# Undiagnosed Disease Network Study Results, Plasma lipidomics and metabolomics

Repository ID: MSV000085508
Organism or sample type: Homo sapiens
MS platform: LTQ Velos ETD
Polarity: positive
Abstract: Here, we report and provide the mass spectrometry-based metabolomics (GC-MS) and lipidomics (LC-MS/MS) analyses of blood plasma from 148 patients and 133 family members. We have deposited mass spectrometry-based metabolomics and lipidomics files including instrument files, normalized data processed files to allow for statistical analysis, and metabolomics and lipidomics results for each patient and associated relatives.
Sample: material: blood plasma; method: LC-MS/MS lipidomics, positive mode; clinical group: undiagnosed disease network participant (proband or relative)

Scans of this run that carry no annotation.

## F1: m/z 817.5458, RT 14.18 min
pk 203.0801 6
pk 219.1298 89
pk 526.1757 21
pk 576.2490 20
pk 632.3386 19
pk 688.2794 44
pk 742.9282 5
pk 744.3497 100

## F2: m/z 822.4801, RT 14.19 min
pk 184.0735 7
pk 219.1739 1
pk 330.1067 6
pk 386.1732 4
pk 548.2734 13
pk 604.3349 11
pk 639.4927 2
pk 766.4406 37
pk 822.4922 100

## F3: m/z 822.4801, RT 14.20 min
pk 386.1153 7
pk 548.1638 8
pk 604.1995 39
pk 763.3789 10
pk 766.3123 100
pk 804.4562 13

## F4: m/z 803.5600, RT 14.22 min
pk 184.0734 6
pk 219.1745 100
pk 220.1779 77
pk 221.1809 16

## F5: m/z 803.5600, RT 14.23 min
pk 203.0056 5
pk 204.1324 4
pk 219.1359 100
pk 220.1260 77
pk 221.1106 19
pk 561.1742 3
pk 562.1017 3
pk 730.3346 10
pk 784.8586 4
pk 785.7886 10
pk 786.4053 30

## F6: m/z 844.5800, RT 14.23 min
pk 264.2848 12
pk 282.7993 6
pk 390.1417 9
pk 408.3304 4
pk 484.4615 12
pk 497.2493 8
pk 504.4604 15
pk 505.4299 6
pk 520.4878 13
pk 558.2638 5
pk 584.4298 4
pk 596.4895 6
pk 613.4891 10
pk 626.1664 12
pk 633.3767 6
pk 644.2429 4
pk 656.3477 4
pk 658.4288 4
pk 672.5462 8
pk 676.5990 10
pk 682.6189 5
pk 686.3207 5
pk 691.4912 11
pk 726.0048 5
pk 732.2574 9
pk 750.6827 5
pk 752.4179 8
pk 755.4352 7
pk 759.4611 50
pk 760.1310 5
pk 784.5615 17
pk 785.6151 15
pk 787.6468 18
pk 788.3465 100
pk 826.5579 21
pk 827.6038 5

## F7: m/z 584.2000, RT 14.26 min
pk 237.0795 100
pk 238.0801 29
pk 239.0760 52
pk 311.0985 5
pk 313.0956 7

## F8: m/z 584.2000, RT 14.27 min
pk 236.9821 19
pk 238.0239 6
pk 239.0030 12
pk 372.9789 4
pk 533.6188 3
pk 534.9794 100

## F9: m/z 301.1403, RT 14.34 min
pk 159.1905 4
pk 240.2289 100
pk 245.1414 4
pk 255.1340 10
pk 259.2573 9
pk 283.2709 13
pk 284.1994 9

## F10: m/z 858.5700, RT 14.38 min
pk 386.1824 10
pk 468.1738 10
pk 554.2902 10
pk 574.1548 21
pk 628.9020 12
pk 630.6857 9
pk 672.4437 14
pk 673.5401 57
pk 711.4929 10
pk 722.1556 22
pk 728.3466 14
pk 737.7821 15
pk 740.7522 10
pk 743.6788 19
pk 748.1985 20
pk 751.5230 11
pk 755.6759 10
pk 760.3245 18
pk 764.5900 10
pk 768.6348 11
pk 769.8007 11
pk 773.2809 100
pk 774.3937 18
pk 786.4631 12
pk 794.9879 14
pk 796.2375 20
pk 798.4723 21
pk 799.3539 57
pk 802.6109 15
pk 812.8680 12
pk 813.7730 9
pk 823.4619 35
pk 824.5773 15
pk 826.4232 16
pk 840.6503 85
pk 841.6306 22

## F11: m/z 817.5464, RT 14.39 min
pk 107.0491 4
pk 163.1117 13
pk 179.1061 8
pk 184.0732 20
pk 219.1743 100
pk 263.3260 3
pk 301.2984 3
pk 364.1866 5
pk 461.2118 4
pk 470.2283 25
pk 576.2682 18
pk 670.2466 3
pk 745.1974 3

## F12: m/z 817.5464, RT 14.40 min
pk 179.0042 5
pk 203.1656 6
pk 219.1049 100
pk 576.2540 17
pk 632.1487 25
pk 688.1469 29
pk 742.7240 4
pk 744.2302 45
pk 798.9617 3
pk 799.7035 5
pk 800.6196 5
pk 817.5391 7

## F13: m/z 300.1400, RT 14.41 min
pk 89.8999 4
pk 99.0961 5
pk 106.0912 9
pk 109.0703 4
pk 110.9829 6
pk 112.0107 7
pk 125.1543 3
pk 151.9756 5
pk 166.0920 6
pk 167.9863 16
pk 174.1649 7
pk 184.1245 5
pk 194.2045 5
pk 199.0786 6
pk 200.1056 9
pk 202.1071 4
pk 207.9319 5
pk 217.2151 21
pk 219.1621 7
pk 225.2312 6
pk 227.2461 7
pk 230.2523 13
pk 236.1622 5
pk 246.1687 7
pk 252.1069 8
pk 272.2149 17
pk 282.0954 89
pk 283.1616 100
pk 284.7829 6

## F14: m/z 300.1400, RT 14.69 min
pk 71.1016 4
pk 90.0136 3
pk 132.0292 7
pk 158.9776 6
pk 191.0776 4
pk 194.1826 7
pk 201.0369 7
pk 205.1573 3
pk 211.1179 7
pk 237.2324 7
pk 240.1778 11
pk 242.2977 4
pk 245.0710 10
pk 249.1145 6
pk 257.3174 7
pk 258.1031 9
pk 259.1980 4
pk 265.1617 7
pk 272.1995 4
pk 282.3259 60
pk 283.2423 100
pk 284.0500 8

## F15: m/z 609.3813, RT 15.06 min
pk 291.2964 14
pk 339.1362 9
pk 347.2801 13
pk 361.3837 10
pk 363.2230 14
pk 365.2789 12
pk 407.2811 9
pk 419.2934 53
pk 435.4248 9
pk 449.4462 14
pk 451.2795 10
pk 460.1966 8
pk 462.3602 8
pk 473.0911 15
pk 475.3126 55
pk 477.4869 9
pk 479.3842 19
pk 493.2725 14
pk 497.5245 12
pk 519.4463 15
pk 535.2701 21
pk 545.5206 10
pk 548.5543 21
pk 549.4530 26
pk 551.3432 46
pk 552.4626 14
pk 553.3765 35
pk 563.4892 18
pk 564.5287 10
pk 565.1552 16
pk 566.1758 18
pk 577.5189 11
pk 579.5980 12
pk 590.5969 13
pk 591.4805 100
pk 592.3723 38

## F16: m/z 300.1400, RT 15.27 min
pk 90.0929 7
pk 125.0998 13
pk 139.8940 4
pk 141.8192 4
pk 157.0771 6
pk 160.1770 4
pk 167.9594 6
pk 169.0757 6
pk 171.0252 32
pk 172.9721 7
pk 183.1533 5
pk 188.1558 9
pk 198.9124 9
pk 211.2072 4
pk 212.0829 8
pk 223.1726 18
pk 227.0700 21
pk 237.2490 14
pk 240.2239 47
pk 242.2768 16
pk 254.1152 12
pk 258.2112 45
pk 265.2369 22
pk 269.0381 3
pk 282.2006 99
pk 283.2048 100
pk 283.8230 12

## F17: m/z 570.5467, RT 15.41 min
pk 120.9516 4
pk 122.9996 6
pk 134.9745 10
pk 137.0531 4
pk 149.0620 5
pk 151.1421 4
pk 152.9484 4
pk 163.0436 4
pk 207.0991 5
pk 225.1216 44
pk 254.2737 22
pk 271.2489 5
pk 272.2461 100
pk 328.2650 14
pk 371.1618 5
pk 496.5698 13
pk 514.5236 4
pk 552.3602 5
pk 553.4097 14

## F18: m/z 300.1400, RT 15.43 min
pk 82.0836 5
pk 95.0199 7
pk 101.0900 10
pk 109.9526 9
pk 125.1104 7
pk 125.9647 4
pk 137.0804 6
pk 140.9941 9
pk 156.1216 3
pk 158.9863 3
pk 164.9493 16
pk 169.1018 12
pk 200.1147 10
pk 203.1631 5
pk 212.2003 4
pk 223.0376 18
pk 226.0312 7
pk 227.2005 6
pk 231.1233 8
pk 237.2013 13
pk 239.9183 10
pk 241.9616 10
pk 244.0733 8
pk 254.2759 8
pk 259.0500 11
pk 265.3073 9
pk 268.1910 12
pk 282.2721 68
pk 283.1084 100

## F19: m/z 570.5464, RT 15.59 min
pk 121.0401 4
pk 123.0917 6
pk 135.0272 10
pk 136.9852 8
pk 149.0374 7
pk 151.0946 4
pk 158.1285 3
pk 163.0948 3
pk 207.1721 4
pk 225.0864 46
pk 254.1913 21
pk 271.2293 6
pk 272.2208 100
pk 328.2180 14
pk 458.1185 4
pk 496.5055 12
pk 513.1554 5
pk 514.1545 29
pk 552.4993 3
pk 553.3383 6

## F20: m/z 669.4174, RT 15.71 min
pk 254.2180 11
pk 297.2005 9
pk 328.9431 5
pk 337.3070 5
pk 339.2011 8
pk 357.2100 6
pk 359.1059 6
pk 369.1771 9
pk 399.3731 10
pk 429.0942 6
pk 470.3189 9
pk 485.1333 6
pk 493.4400 13
pk 497.1943 7
pk 509.3879 7
pk 533.1229 14
pk 539.2730 11
pk 548.3165 6
pk 556.9537 6
pk 565.4315 7
pk 572.3831 6
pk 577.4663 9
pk 583.3693 6
pk 607.6614 6
pk 609.3212 20
pk 610.4859 8
pk 611.3258 100
pk 615.3550 9
pk 624.4805 6
pk 633.3542 5
pk 637.4308 7
pk 638.5375 5
pk 650.4468 12
pk 651.5120 15
pk 652.3350 11
pk 660.4368 9

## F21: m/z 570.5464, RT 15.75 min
pk 120.9912 3
pk 123.0253 5
pk 134.9812 10
pk 137.0714 5
pk 149.0635 6
pk 153.1122 4
pk 163.0273 3
pk 172.2028 4
pk 207.1464 5
pk 225.1078 46
pk 254.2325 20
pk 271.2817 6
pk 272.2507 100
pk 328.3081 17
pk 458.0786 5
pk 496.4596 14
pk 513.1396 9
pk 514.1947 55
pk 553.4586 6

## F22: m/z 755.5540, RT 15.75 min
pk 184.0734 100
pk 185.0770 12
pk 570.5480 29

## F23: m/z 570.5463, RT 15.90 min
pk 120.9768 4
pk 123.0297 5
pk 135.0147 7
pk 137.1425 5
pk 149.1978 6
pk 172.1553 3
pk 207.1920 5
pk 254.2684 20
pk 271.3053 5
pk 272.2670 88
pk 328.3224 15
pk 496.5919 12
pk 514.5604 3
pk 570.5425 100

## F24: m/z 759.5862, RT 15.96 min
pk 184.1631 10
pk 280.9909 11
pk 283.0928 9
pk 299.1288 7
pk 342.9861 6
pk 430.0590 7
pk 441.4647 7
pk 487.2101 8
pk 489.2883 10
pk 492.5766 7
pk 503.1541 15
pk 504.1020 29
pk 505.1732 11
pk 510.4228 6
pk 524.2972 13
pk 533.4018 6
pk 570.4769 9
pk 572.6025 6
pk 587.3248 6
pk 605.5178 6
pk 618.5191 10
pk 619.6010 25
pk 620.8637 7
pk 640.4783 8
pk 641.5330 11
pk 654.6822 7
pk 657.2468 6
pk 697.7715 10
pk 699.4538 20
pk 700.5295 100
pk 701.5338 59
pk 729.8570 15
pk 730.5219 8
pk 741.5918 70
pk 742.3941 36
pk 759.5748 88

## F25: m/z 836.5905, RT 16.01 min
pk 183.9347 5
pk 474.5444 3
pk 492.4181 21
pk 493.4226 13
pk 494.4196 18
pk 512.4069 9
pk 623.3218 4
pk 650.8619 3
pk 651.5217 71
pk 675.5666 11
pk 689.2806 4
pk 697.3043 10
pk 698.4354 9
pk 699.6146 6
pk 700.5416 20
pk 750.7200 4
pk 751.5527 4
pk 768.2045 4
pk 776.4108 10
pk 777.4384 7
pk 778.3737 45
pk 786.4746 3
pk 804.5589 49
pk 809.2310 4
pk 815.9359 3
pk 816.5634 3
pk 818.4302 100
pk 819.2073 5

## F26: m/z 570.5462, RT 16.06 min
pk 121.0424 4
pk 123.0800 5
pk 125.1191 4
pk 135.0994 8
pk 137.0448 5
pk 148.9552 5
pk 153.1343 3
pk 158.1276 3
pk 163.1235 3
pk 172.2040 3
pk 207.2307 4
pk 225.1584 42
pk 271.3260 9
pk 272.2865 85
pk 273.2407 6
pk 328.3628 15
pk 496.5013 16
pk 514.4711 3
pk 553.4384 5
pk 570.5406 100

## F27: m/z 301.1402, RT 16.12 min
pk 163.0472 5
pk 187.0716 4
pk 217.1977 2
pk 230.8762 3
pk 240.1698 79
pk 241.1976 6
pk 245.1905 6
pk 255.1310 6
pk 257.0283 4
pk 267.3300 6
pk 282.1952 3
pk 283.1806 15
pk 284.1482 2
pk 301.1446 100

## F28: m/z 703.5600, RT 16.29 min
pk 183.9784 100
pk 184.9951 31
pk 186.1017 12
pk 685.4807 15

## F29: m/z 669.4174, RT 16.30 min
pk 267.0305 5
pk 306.0073 4
pk 311.2883 5
pk 335.3676 4
pk 349.1202 3
pk 403.0284 4
pk 470.3842 5
pk 542.4865 3
pk 544.4745 21
pk 545.4031 37
pk 611.2505 100
pk 633.7044 4
pk 651.6124 12

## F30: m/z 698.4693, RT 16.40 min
pk 611.2800 100
pk 638.4774 23
pk 639.4020 41
pk 680.3373 6
pk 681.4335 4

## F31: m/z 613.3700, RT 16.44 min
pk 444.1796 5
pk 445.1838 6
pk 499.2399 5
pk 500.2439 48
pk 501.2467 100
pk 556.3071 12
pk 557.3096 56
pk 613.3723 8

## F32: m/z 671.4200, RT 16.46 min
pk 284.3269 25
pk 291.2880 8
pk 297.1601 11
pk 357.2281 8
pk 377.3109 8
pk 398.3175 12
pk 407.4230 8
pk 417.4122 8
pk 419.3357 13
pk 465.3062 12
pk 466.3745 10
pk 480.9601 8
pk 488.2553 8
pk 501.4027 10
pk 503.1344 8
pk 515.3064 9
pk 541.2070 9
pk 547.5266 17
pk 556.4977 8
pk 571.6050 8
pk 595.4010 9
pk 597.4039 12
pk 604.7603 10
pk 611.4677 82
pk 612.3058 100
pk 613.4797 68
pk 615.7574 8
pk 624.4252 12
pk 625.4476 31
pk 627.7042 22
pk 635.1625 11
pk 636.3409 12
pk 641.3220 9
pk 653.3661 83
pk 654.3860 20
pk 655.9822 10

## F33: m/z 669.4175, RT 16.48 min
pk 162.9792 11
pk 252.0279 5
pk 255.0978 11
pk 279.2812 12
pk 370.2009 4
pk 403.2167 12
pk 425.3072 5
pk 467.6734 5
pk 489.2940 4
pk 534.5074 7
pk 540.0692 5
pk 543.2736 4
pk 544.4808 31
pk 545.4540 14
pk 563.6982 8
pk 571.8581 6
pk 583.2531 5
pk 608.5779 6
pk 609.2682 20
pk 611.3718 100
pk 624.5816 4
pk 651.4027 26

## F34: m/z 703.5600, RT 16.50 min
pk 184.0318 100
pk 185.0534 34
pk 186.0355 13
pk 685.4881 23

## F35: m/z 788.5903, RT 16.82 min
pk 184.0734 100
pk 262.2518 6
pk 358.1503 4
pk 359.8271 3
pk 368.2011 5
pk 439.8584 3
pk 502.3244 5
pk 568.9087 3

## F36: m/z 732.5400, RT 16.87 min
pk 184.0390 100
pk 185.0411 30
pk 186.0271 12

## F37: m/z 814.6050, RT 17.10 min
pk 146.9817 34
pk 184.0732 11
pk 341.3052 5
pk 342.3078 6
pk 343.3113 3
pk 513.2395 4
pk 609.4884 21
pk 629.5410 12
pk 631.4696 100
pk 755.4625 17

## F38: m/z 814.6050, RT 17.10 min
pk 627.4958 7
pk 628.5082 9
pk 629.4833 55
pk 631.3715 14
pk 755.3905 100
pk 756.4531 58

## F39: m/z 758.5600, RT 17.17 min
pk 183.9902 100
pk 185.0118 30
pk 186.0136 12

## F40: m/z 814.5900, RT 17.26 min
pk 627.4990 14
pk 628.5663 22
pk 629.4949 100
pk 755.4146 13
pk 756.4683 4
